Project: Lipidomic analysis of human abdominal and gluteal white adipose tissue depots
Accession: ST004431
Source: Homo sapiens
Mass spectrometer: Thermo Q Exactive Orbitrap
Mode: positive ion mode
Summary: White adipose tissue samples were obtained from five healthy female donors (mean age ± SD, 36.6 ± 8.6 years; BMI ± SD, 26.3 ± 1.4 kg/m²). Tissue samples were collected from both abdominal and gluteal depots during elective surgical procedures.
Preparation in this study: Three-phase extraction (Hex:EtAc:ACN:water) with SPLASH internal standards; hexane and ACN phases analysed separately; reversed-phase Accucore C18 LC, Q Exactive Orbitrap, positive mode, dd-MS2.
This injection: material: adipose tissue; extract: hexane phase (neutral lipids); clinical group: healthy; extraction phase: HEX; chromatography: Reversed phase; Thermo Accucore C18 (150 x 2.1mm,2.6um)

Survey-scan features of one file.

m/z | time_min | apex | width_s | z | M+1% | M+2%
646.381 | 27.88 | 3.9e5 | 585 | - | - | -
308.280 | 27.88 | 1.5e5 | 468 | - | - | -
698.594 | 27.88 | 1.0e5 | 99 | - | - | -
919.815 | 27.88 | 9.4e4 | 48 | - | - | -
403.234 | 27.93 | 3.1e5 | 574 | - | - | -
523.474 | 27.93 | 1.3e5 | 389 | - | - | -
459.303 | 27.93 | 1.1e5 | 149 | - | - | -
388.255 | 27.93 | 1.0e5 | 59 | - | - | -
258.207 | 27.93 | 8.4e4 | 40 | - | - | -
619.353 | 27.97 | 1.0e5 | 210 | - | - | -
325.238 | 27.97 | 1.0e5 | 48 | - | - | -
376.270 | 28.02 | 1.6e5 | 466 | - | - | -
425.135 | 28.02 | 8.1e4 | 21 | - | - | -
419.815 | 28.02 | 7.3e4 | 24 | - | - | -
313.098 | 28.06 | 1.9e5 | 508 | - | - | -
363.253 | 28.06 | 1.7e5 | 447 | - | - | -
274.882 | 28.06 | 1.3e5 | 378 | - | - | -
288.956 | 28.06 | 1.1e5 | 115 | - | - | -
336.239 | 28.06 | 8.7e4 | 24 | - | - | -
289.179 | 28.06 | 8.7e4 | 24 | - | - | -
252.204 | 28.06 | 7.8e4 | 19 | - | - | -
328.012 | 28.11 | 1.9e5 | 479 | - | - | -
341.094 | 28.11 | 8.9e4 | 40 | - | - | -
615.486 | 28.11 | 8.4e4 | 21 | - | - | -
319.225 | 28.15 | 8.2e4 | 24 | - | - | -
751.630 | 28.19 | 9.5e4 | 59 | - | - | -
512.417 | 28.24 | 4.0e5 | 585 | - | - | -
273.262 | 28.24 | 1.3e5 | 436 | - | - | -
312.363 | 28.28 | 5.7e5 | 606 | - | - | -
300.203 | 28.28 | 1.1e5 | 225 | - | - | -
272.222 | 28.28 | 9.5e4 | 40 | - | - | -
285.299 | 28.28 | 8.6e4 | 32 | - | - | -
313.144 | 28.33 | 1.5e6 | 524 | - | - | -
418.244 | 28.33 | 1.4e6 | 643 | - | - | -
257.190 | 28.33 | 1.7e5 | 553 | - | - | -
468.816 | 28.33 | 1.7e5 | 401 | - | - | -
497.425 | 28.42 | 8.5e4 | 59 | - | - | -
556.495 | 28.42 | 8.3e4 | 16 | - | - | -
424.364 | 28.50 | 3.6e5 | 595 | - | - | -
287.242 | 28.50 | 1.0e5 | 27 | - | - | -
596.437 | 28.50 | 9.5e4 | 19 | - | - | -
550.219 | 28.50 | 8.4e4 | 35 | - | - | -
404.301 | 28.55 | 1.2e5 | 430 | - | - | -
799.680 | 28.55 | 1.0e5 | 43 | - | - | -
668.548 | 28.55 | 8.7e4 | 19 | - | - | -
408.369 | 28.59 | 2.6e5 | 582 | - | - | -
429.844 | 28.59 | 1.2e5 | 321 | - | - | -
363.172 | 28.64 | 1.1e5 | 137 | - | - | -
337.216 | 28.64 | 9.2e4 | 96 | - | - | -
452.235 | 28.64 | 8.3e4 | 24 | - | - | -
332.840 | 28.68 | 1.0e5 | 138 | - | - | -
400.828 | 28.77 | 2.2e5 | 373 | - | - | -
536.167 | 28.77 | 2.1e5 | 455 | - | - | -
427.847 | 28.77 | 1.8e5 | 463 | - | - | -
253.180 | 28.77 | 1.7e5 | 466 | - | - | -
270.280 | 28.77 | 1.4e5 | 422 | - | - | -
582.511 | 28.77 | 1.3e5 | 438 | - | - | -
390.322 | 28.77 | 8.8e4 | 45 | - | - | -
684.204 | 28.82 | 3.6e5 | 577 | 1 | 65 | -
319.285 | 28.82 | 1.1e5 | 384 | - | - | -
933.794 | 28.82 | 9.3e4 | 27 | - | - | -
531.409 | 28.86 | 9.2e4 | 16 | - | - | -
478.179 | 28.86 | 8.9e4 | 16 | - | - | -
371.102 | 28.86 | 8.6e4 | 29 | - | - | -
740.765 | 28.86 | 8.0e4 | 11 | - | - | -
592.542 | 28.91 | 1.2e5 | 328 | - | - | -
614.567 | 28.91 | 1.0e5 | 48 | - | - | -
289.274 | 28.95 | 1.5e5 | 411 | - | - | -
722.595 | 28.95 | 1.0e5 | 136 | - | - | -
319.225 | 28.95 | 9.9e4 | 61 | - | - | -
291.872 | 28.95 | 9.8e4 | 27 | - | - | -
402.825 | 29.00 | 1.9e5 | 412 | - | - | -
437.347 | 29.00 | 9.7e4 | 53 | - | - | -
751.629 | 29.00 | 9.1e4 | 64 | - | - | -
327.217 | 29.00 | 9.1e4 | 152 | - | - | -
846.486 | 29.00 | 8.1e4 | 27 | - | - | -
334.837 | 29.04 | 8.8e4 | 24 | - | - | -
495.835 | 29.08 | 1.5e5 | 433 | - | - | -
276.879 | 29.08 | 8.7e4 | 61 | - | - | -
488.957 | 29.08 | 8.1e4 | 16 | - | - | -
468.391 | 29.22 | 4.1e5 | 609 | - | - | -
647.385 | 29.22 | 1.5e5 | 458 | - | - | -
869.698 | 29.26 | 1.2e5 | 207 | - | - | -
919.815 | 29.26 | 1.1e5 | 154 | - | - | -
867.743 | 29.26 | 1.0e5 | 37 | - | - | -
388.255 | 29.26 | 9.4e4 | 37 | - | - | -
556.443 | 29.31 | 2.7e5 | 595 | - | - | -
497.832 | 29.31 | 1.0e5 | 27 | - | - | -
532.386 | 29.31 | 9.2e4 | 35 | - | - | -
536.804 | 29.35 | 1.8e5 | 381 | - | - | -
674.776 | 29.35 | 1.3e5 | 276 | - | - | -
265.217 | 29.39 | 2.2e5 | 564 | - | - | -
889.770 | 29.39 | 1.0e5 | 61 | - | - | -
896.720 | 29.44 | 1.3e5 | 181 | - | - | -
288.956 | 29.48 | 1.1e5 | 82 | - | - | -
754.655 | 29.48 | 1.0e5 | 186 | - | - | -
287.242 | 29.48 | 1.0e5 | 64 | - | - | -
911.799 | 29.48 | 8.6e4 | 13 | - | - | -
478.179 | 29.48 | 8.5e4 | 24 | - | - | -
271.190 | 29.48 | 8.2e4 | 48 | - | - | -
273.185 | 29.53 | 2.8e5 | 519 | - | - | -
600.469 | 29.53 | 2.1e5 | 529 | - | - | -
866.777 | 29.53 | 1.1e5 | 130 | - | - | -
544.424 | 29.53 | 9.4e4 | 90 | - | - | -
313.274 | 29.57 | 7.0e5 | 609 | 1 | 20 | -
521.383 | 29.57 | 2.7e5 | 484 | - | - | -
654.333 | 29.57 | 2.7e5 | 572 | - | - | -
625.238 | 29.57 | 2.4e5 | 524 | - | - | -
586.542 | 29.57 | 1.9e5 | 540 | - | - | -
563.823 | 29.57 | 1.4e5 | 409 | - | - | -
432.333 | 29.57 | 1.2e5 | 324 | - | - | -
454.294 | 29.57 | 1.0e5 | 114 | - | - | -
373.296 | 29.57 | 8.2e4 | 19 | - | - | -
446.889 | 29.57 | 8.1e4 | 16 | - | - | -
686.440 | 29.62 | 1.3e5 | 252 | - | - | -
853.798 | 29.62 | 9.5e4 | 24 | - | - | -
302.233 | 29.62 | 9.4e4 | 40 | - | - | -
518.371 | 29.66 | 9.9e4 | 168 | - | - | -
285.299 | 29.70 | 8.8e4 | 75 | - | - | -
596.437 | 29.79 | 8.9e4 | 58 | - | - | -
297.207 | 29.79 | 8.3e4 | 32 | - | - | -
584.526 | 29.84 | 3.8e5 | 601 | - | - | -
335.221 | 29.84 | 1.1e5 | 340 | - | - | -
917.800 | 29.84 | 1.0e5 | 112 | - | - | -
793.713 | 29.84 | 9.9e4 | 32 | - | - | -
932.793 | 29.84 | 9.5e4 | 133 | - | - | -
933.794 | 29.84 | 9.3e4 | 11 | - | - | -
268.199 | 29.88 | 1.7e5 | 516 | - | - | -
587.547 | 29.88 | 1.3e5 | 263 | - | - | -
799.680 | 29.88 | 1.1e5 | 32 | - | - | -
668.548 | 29.88 | 9.2e4 | 29 | - | - | -
665.462 | 29.88 | 9.2e4 | 21 | - | - | -
889.770 | 29.88 | 8.3e4 | 24 | - | - | -
857.755 | 29.93 | 1.3e5 | 96 | - | - | -
712.609 | 29.93 | 1.1e5 | 271 | - | - | -
606.788 | 29.97 | 1.4e5 | 308 | - | - | -
507.861 | 30.01 | 1.1e5 | 75 | - | - | -
863.754 | 30.01 | 1.1e5 | 189 | - | - | -
284.332 | 30.01 | 9.8e4 | 34 | - | - | -
648.464 | 30.01 | 9.5e4 | 27 | - | - | -
838.749 | 30.01 | 8.8e4 | 34 | - | - | -
538.801 | 30.06 | 1.6e5 | 373 | - | - | -
301.901 | 30.06 | 9.6e4 | 72 | - | - | -
931.853 | 30.15 | 1.2e5 | 19 | - | - | -
924.752 | 30.15 | 1.1e5 | 139 | - | - | -
470.813 | 30.19 | 1.7e5 | 365 | - | - | -
765.645 | 30.19 | 1.1e5 | 330 | - | - | -
325.238 | 30.19 | 9.6e4 | 106 | - | - | -
310.210 | 30.19 | 9.2e4 | 42 | - | - | -
439.873 | 30.23 | 1.3e5 | 297 | - | - | -
531.409 | 30.23 | 9.9e4 | 61 | - | - | -
702.538 | 30.23 | 9.4e4 | 48 | - | - | -
286.908 | 30.23 | 8.1e4 | 45 | - | - | -
333.300 | 30.28 | 9.9e4 | 82 | - | - | -
470.334 | 30.28 | 8.8e4 | 40 | - | - | -
497.832 | 30.32 | 9.7e4 | 69 | - | - | -
300.202 | 30.41 | 1.0e5 | 45 | - | - | -
351.253 | 30.41 | 9.8e4 | 37 | - | - | -
263.165 | 30.41 | 9.2e4 | 13 | - | - | -
303.158 | 30.41 | 8.8e4 | 16 | - | - | -
335.257 | 30.41 | 8.4e4 | 37 | - | - | -
287.242 | 30.46 | 1.1e5 | 32 | - | - | -
637.562 | 30.46 | 9.1e4 | 21 | - | - | -
722.594 | 30.50 | 8.9e4 | 77 | - | - | -
459.303 | 30.50 | 8.8e4 | 45 | - | - | -
540.448 | 30.59 | 2.5e5 | 590 | - | - | -
288.956 | 30.59 | 1.3e5 | 80 | - | - | -
570.438 | 30.59 | 9.7e4 | 56 | - | - | -
310.239 | 30.59 | 9.6e4 | 133 | - | - | -
751.629 | 30.59 | 9.4e4 | 32 | - | - | -
596.438 | 30.59 | 8.6e4 | 16 | - | - | -
279.181 | 30.63 | 1.1e5 | 61 | - | - | -
260.949 | 30.63 | 1.0e5 | 43 | - | - | -
544.423 | 30.63 | 8.7e4 | 24 | - | - | -
359.859 | 30.63 | 8.4e4 | 24 | - | - | -
284.962 | 30.68 | 3.3e5 | 378 | - | - | -
299.222 | 30.68 | 1.1e5 | 90 | - | - | -
315.273 | 30.68 | 8.4e4 | 19 | - | - | -
493.351 | 30.72 | 1.7e5 | 452 | - | - | -
553.461 | 30.72 | 1.2e5 | 223 | - | - | -
251.164 | 30.72 | 1.1e5 | 311 | - | - | -
420.333 | 30.72 | 1.0e5 | 64 | - | - | -
378.901 | 30.72 | 8.7e4 | 16 | - | - | -
556.495 | 30.72 | 8.4e4 | 48 | - | - | -
532.386 | 30.86 | 1.1e5 | 74 | - | - | -
672.778 | 30.90 | 1.2e5 | 284 | - | - | -
896.720 | 30.90 | 8.9e4 | 27 | - | - | -
258.207 | 30.90 | 8.0e4 | 19 | - | - | -
255.232 | 30.94 | 3.0e5 | 527 | - | - | -
497.425 | 30.94 | 1.1e5 | 82 | - | - | -
300.203 | 30.94 | 1.1e5 | 13 | - | - | -
655.336 | 30.94 | 9.4e4 | 130 | - | - | -
303.158 | 30.94 | 9.0e4 | 45 | - | - | -
299.147 | 30.94 | 8.8e4 | 45 | - | - | -
576.508 | 30.94 | 8.3e4 | 40 | - | - | -
845.802 | 30.94 | 8.3e4 | 27 | - | - | -
342.869 | 30.99 | 3.2e5 | 468 | - | - | -
537.537 | 30.99 | 1.1e5 | 63 | - | - | -
420.969 | 30.99 | 9.4e4 | 80 | - | - | -
410.857 | 31.04 | 6.2e5 | 447 | - | - | -
442.302 | 31.04 | 2.1e5 | 463 | - | - | -
344.866 | 31.04 | 2.1e5 | 411 | - | - | -
752.792 | 31.04 | 1.7e5 | 255 | - | - | -
836.735 | 31.04 | 1.3e5 | 394 | - | - | -
490.376 | 31.04 | 1.1e5 | 53 | - | - | -
619.353 | 31.04 | 9.8e4 | 64 | - | - | -
390.322 | 31.04 | 8.1e4 | 43 | - | - | -
284.911 | 31.08 | 2.6e5 | 500 | - | - | -
267.159 | 31.08 | 1.0e5 | 367 | - | - | -
381.226 | 31.17 | 1.1e5 | 247 | - | - | -
459.303 | 31.17 | 9.1e4 | 26 | - | - | -
446.348 | 31.21 | 1.1e5 | 37 | - | - | -
362.227 | 31.21 | 8.6e4 | 21 | - | - | -
392.937 | 31.26 | 1.0e5 | 80 | - | - | -
552.198 | 31.30 | 1.1e5 | 376 | - | - | -
863.755 | 31.30 | 9.6e4 | 40 | - | - | -
279.196 | 31.30 | 8.9e4 | 48 | - | - | -
377.327 | 31.34 | 1.1e5 | 398 | - | - | -
637.562 | 31.34 | 8.2e4 | 21 | - | - | -
631.810 | 31.43 | 1.3e5 | 311 | - | - | -
258.137 | 31.43 | 1.2e5 | 229 | - | - | -
614.566 | 31.43 | 1.0e5 | 204 | - | - | -
390.322 | 31.43 | 9.5e4 | 40 | - | - | -
426.219 | 31.43 | 8.6e4 | 21 | - | - | -
558.511 | 31.47 | 1.5e5 | 441 | - | - | -
751.629 | 31.47 | 9.2e4 | 13 | - | - | -
453.399 | 31.52 | 8.3e4 | 21 | - | - | -
818.782 | 31.56 | 2.0e5 | 204 | - | - | -
354.895 | 31.61 | 4.0e5 | 319 | - | - | -
385.235 | 31.61 | 1.7e5 | 295 | - | - | -
285.299 | 31.61 | 1.0e5 | 48 | - | - | -
269.175 | 31.61 | 1.0e5 | 85 | - | - | -
518.370 | 31.61 | 9.6e4 | 96 | - | - | -
489.877 | 31.61 | 9.4e4 | 72 | - | - | -
552.412 | 31.61 | 9.1e4 | 77 | - | - | -
425.135 | 31.65 | 8.7e4 | 61 | - | - | -
343.132 | 31.65 | 8.7e4 | 16 | - | - | -
310.210 | 31.65 | 7.9e4 | 16 | - | - | -
614.820 | 31.69 | 3.9e5 | 271 | - | - | -
337.236 | 31.69 | 1.3e5 | 313 | - | - | -
284.295 | 31.74 | 4.2e5 | 569 | - | - | -
415.273 | 31.74 | 3.4e5 | 458 | - | - | -
475.311 | 31.74 | 9.6e4 | 77 | - | - | -
305.174 | 31.74 | 8.9e4 | 109 | - | - | -
532.386 | 31.74 | 8.5e4 | 21 | - | - | -
682.807 | 31.78 | 3.2e5 | 231 | - | - | -
684.804 | 31.78 | 2.3e5 | 241 | - | - | -
439.383 | 31.78 | 1.6e5 | 503 | - | - | -
284.994 | 31.78 | 1.5e5 | 340 | - | - | -
740.766 | 31.78 | 1.3e5 | 204 | - | - | -
333.300 | 31.78 | 9.4e4 | 24 | - | - | -
455.314 | 31.83 | 1.6e5 | 422 | - | - | -
889.770 | 31.83 | 1.1e5 | 85 | - | - | -
263.165 | 31.83 | 9.9e4 | 90 | - | - | -
472.364 | 31.83 | 9.1e4 | 63 | - | - | -
876.733 | 31.83 | 8.8e4 | 26 | - | - | -
546.832 | 31.87 | 4.5e5 | 311 | - | - | -
916.796 | 31.87 | 1.7e5 | 444 | - | - | -
454.294 | 31.87 | 1.2e5 | 109 | - | - | -
870.758 | 31.87 | 9.4e4 | 40 | - | - | -
356.289 | 31.87 | 8.3e4 | 13 | - | - | -
429.262 | 31.91 | 2.1e5 | 340 | - | - | -
336.311 | 31.91 | 1.3e5 | 444 | - | - | -
293.174 | 31.91 | 1.1e5 | 167 | - | - | -
351.253 | 31.91 | 1.0e5 | 108 | - | - | -
325.238 | 31.91 | 9.2e4 | 34 | - | - | -
469.330 | 31.96 | 2.5e5 | 450 | - | - | -
549.415 | 31.96 | 1.5e5 | 490 | - | - | -
699.797 | 31.96 | 1.1e5 | 130 | - | - | -
252.204 | 31.96 | 9.6e4 | 172 | - | - | -
279.180 | 31.96 | 9.4e4 | 34 | - | - | -
302.233 | 31.96 | 9.1e4 | 21 | - | - | -
685.437 | 32.00 | 2.6e5 | 398 | - | - | -
888.766 | 32.00 | 2.3e5 | 321 | - | - | -
310.239 | 32.00 | 9.9e4 | 32 | - | - | -
393.299 | 32.05 | 8.9e5 | 466 | - | - | -
441.299 | 32.05 | 7.0e5 | 463 | - | - | -
478.845 | 32.05 | 5.1e5 | 332 | - | - | -
412.854 | 32.05 | 4.1e5 | 414 | - | - | -
350.988 | 32.05 | 2.4e5 | 332 | - | - | -
391.108 | 32.05 | 1.9e5 | 348 | - | - | -
261.077 | 32.05 | 1.7e5 | 354 | - | - | -
604.791 | 32.05 | 1.4e5 | 338 | - | - | -
464.912 | 32.05 | 8.9e4 | 114 | - | - | -
363.311 | 32.05 | 8.9e4 | 24 | - | - | -
348.991 | 32.09 | 2.2e5 | 327 | - | - | -
919.816 | 32.09 | 1.1e5 | 92 | - | - | -
518.371 | 32.09 | 8.8e4 | 26 | - | - | -
616.817 | 32.14 | 2.5e5 | 276 | - | - | -
352.898 | 32.18 | 1.2e6 | 316 | - | - | -
425.216 | 32.18 | 3.5e5 | 503 | - | - | -
480.842 | 32.18 | 3.2e5 | 327 | - | - | -
385.155 | 32.18 | 1.9e5 | 292 | - | - | -
820.780 | 32.18 | 1.5e5 | 193 | - | - | -
886.768 | 32.18 | 1.5e5 | 122 | - | - | -
863.754 | 32.18 | 1.1e5 | 53 | - | - | -
722.595 | 32.18 | 1.0e5 | 50 | - | - | -
429.844 | 32.18 | 1.0e5 | 32 | - | - | -
932.794 | 32.18 | 9.9e4 | 61 | - | - | -
569.435 | 32.22 | 2.0e5 | 257 | 1 | 51 | -
430.244 | 32.22 | 1.9e5 | 271 | - | - | -
659.289 | 32.22 | 1.7e5 | 409 | - | - | -
556.944 | 32.22 | 9.7e4 | 69 | - | - | -
257.100 | 32.27 | 1.1e5 | 162 | - | - | -
702.538 | 32.27 | 1.0e5 | 29 | - | - | -
301.901 | 32.27 | 9.9e4 | 37 | - | - | -
860.773 | 32.27 | 8.6e4 | 26 | - | - | -
335.257 | 32.31 | 8.5e4 | 21 | - | - | -
548.829 | 32.35 | 3.0e5 | 287 | - | - | -
750.795 | 32.35 | 2.7e5 | 228 | - | - | -
742.763 | 32.35 | 1.3e5 | 178 | - | - | -
954.757 | 32.35 | 1.1e5 | 95 | - | - | -
592.542 | 32.35 | 1.1e5 | 24 | - | - | -
808.747 | 32.35 | 1.1e5 | 69 | - | - | -
446.348 | 32.35 | 9.2e4 | 42 | - | - | -
537.537 | 32.35 | 9.2e4 | 16 | - | - | -
453.399 | 32.35 | 8.2e4 | 24 | - | - | -
429.241 | 32.40 | 6.9e5 | 284 | - | - | -
422.883 | 32.40 | 5.9e5 | 276 | - | - | -
349.061 | 32.40 | 2.8e5 | 422 | - | - | -
330.009 | 32.40 | 1.7e5 | 471 | - | - | -
353.231 | 32.40 | 8.5e4 | 24 | - | - | -
302.145 | 32.44 | 3.7e5 | 460 | - | - | -
488.957 | 32.44 | 1.3e5 | 191 | - | - | -
489.877 | 32.44 | 1.1e5 | 29 | - | - | -
437.876 | 32.49 | 3.5e5 | 506 | - | - | -
505.864 | 32.49 | 3.0e5 | 329 | - | - | -
573.851 | 32.49 | 2.6e5 | 292 | - | - | -
394.303 | 32.49 | 2.2e5 | 463 | - | - | -
369.888 | 32.49 | 2.2e5 | 514 | - | - | -
575.848 | 32.49 | 9.9e4 | 21 | - | - | -
641.839 | 32.53 | 2.3e5 | 279 | - | - | -
709.826 | 32.53 | 1.8e5 | 247 | - | - | -
342.374 | 32.53 | 1.7e5 | 458 | - | - | -
777.814 | 32.53 | 1.5e5 | 231 | - | - | -
425.135 | 32.53 | 1.3e5 | 16 | - | - | -
450.897 | 32.53 | 1.1e5 | 159 | - | - | -
343.132 | 32.53 | 1.1e5 | 13 | - | - | -
326.379 | 32.57 | 1.6e6 | 593 | - | - | -
488.874 | 32.57 | 1.5e6 | 239 | - | - | -
556.861 | 32.57 | 1.2e6 | 209 | - | - | -
624.849 | 32.57 | 1.1e6 | 193 | - | - | -
447.905 | 32.57 | 1.0e6 | 26 | - | - | -
692.836 | 32.57 | 9.9e5 | 130 | - | - | -
760.824 | 32.57 | 8.4e5 | 58 | - | - | -
515.893 | 32.57 | 8.2e5 | 21 | - | - | -
423.200 | 32.57 | 7.3e5 | 260 | 1 | 22 | -
379.917 | 32.57 | 6.8e5 | 24 | - | - | -
828.811 | 32.57 | 6.6e5 | 16 | - | - | -
259.133 | 32.57 | 6.2e5 | 48 | - | - | -
299.111 | 32.57 | 4.9e5 | 476 | - | - | -
896.799 | 32.57 | 4.8e5 | 13 | - | - | -
558.858 | 32.57 | 4.5e5 | 193 | - | - | -
490.870 | 32.57 | 4.3e5 | 244 | - | - | -
365.106 | 32.57 | 3.7e5 | 13 | - | - | -
332.332 | 32.57 | 3.4e5 | 648 | - | - | -
343.296 | 32.57 | 3.3e5 | 416 | - | - | -
626.846 | 32.57 | 3.3e5 | 207 | - | - | -
694.833 | 32.57 | 2.9e5 | 172 | - | - | -
311.930 | 32.57 | 2.8e5 | 114 | - | - | -
340.358 | 32.57 | 2.6e5 | 569 | - | - | -
417.346 | 32.57 | 2.2e5 | 193 | - | - | -
294.241 | 32.57 | 1.5e5 | 92 | - | - | -
298.347 | 32.57 | 1.5e5 | 474 | - | - | -
479.263 | 32.57 | 1.5e5 | 223 | - | - | -
845.801 | 32.57 | 1.4e5 | 87 | - | - | -
866.778 | 32.57 | 1.2e5 | 170 | - | - | -
838.752 | 32.57 | 1.2e5 | 34 | - | - | -
804.846 | 32.62 | 1.4e6 | 11 | - | - | -
736.859 | 32.62 | 1.4e6 | 11 | - | - | -
872.833 | 32.62 | 1.2e6 | 8 | - | - | -
1178.778 | 32.62 | 1.1e6 | 8 | - | - | -
256.963 | 32.62 | 1.0e6 | 16 | - | - | -
940.821 | 32.62 | 1.0e6 | 8 | - | - | -
270.978 | 32.62 | 9.5e5 | 16 | - | - | -
668.871 | 32.62 | 8.2e5 | 8 | - | - | -
583.880 | 32.62 | 7.1e5 | 16 | - | - | -
451.231 | 32.62 | 6.4e5 | 217 | 1 | 24 | -
651.868 | 32.62 | 6.1e5 | 16 | - | - | -
460.925 | 32.62 | 5.9e5 | 13 | - | - | -
528.913 | 32.62 | 5.0e5 | 13 | - | - | -
719.855 | 32.62 | 4.9e5 | 13 | - | - | -
787.843 | 32.62 | 4.8e5 | 13 | - | - | -
474.941 | 32.62 | 4.7e5 | 13 | - | - | -
596.900 | 32.62 | 4.2e5 | 13 | - | - | -
964.786 | 32.62 | 4.1e5 | 13 | - | - | -
855.830 | 32.62 | 4.1e5 | 13 | - | - | -
664.887 | 32.62 | 3.8e5 | 13 | - | - | -
542.929 | 32.62 | 3.6e5 | 11 | - | - | -
365.278 | 32.62 | 3.4e5 | 13 | - | - | -
732.875 | 32.62 | 3.4e5 | 11 | - | - | -
392.938 | 32.62 | 3.0e5 | 16 | - | - | -
923.816 | 32.62 | 2.8e5 | 16 | - | - | -
991.804 | 32.62 | 2.6e5 | 11 | - | - | -
406.953 | 32.62 | 2.6e5 | 13 | - | - | -
610.916 | 32.62 | 2.6e5 | 16 | - | - | -
762.821 | 32.62 | 2.6e5 | 47 | - | - | -
1032.773 | 32.62 | 2.5e5 | 13 | - | - | -
678.903 | 32.62 | 2.5e5 | 13 | - | - | -
830.809 | 32.62 | 2.3e5 | 40 | - | - | -
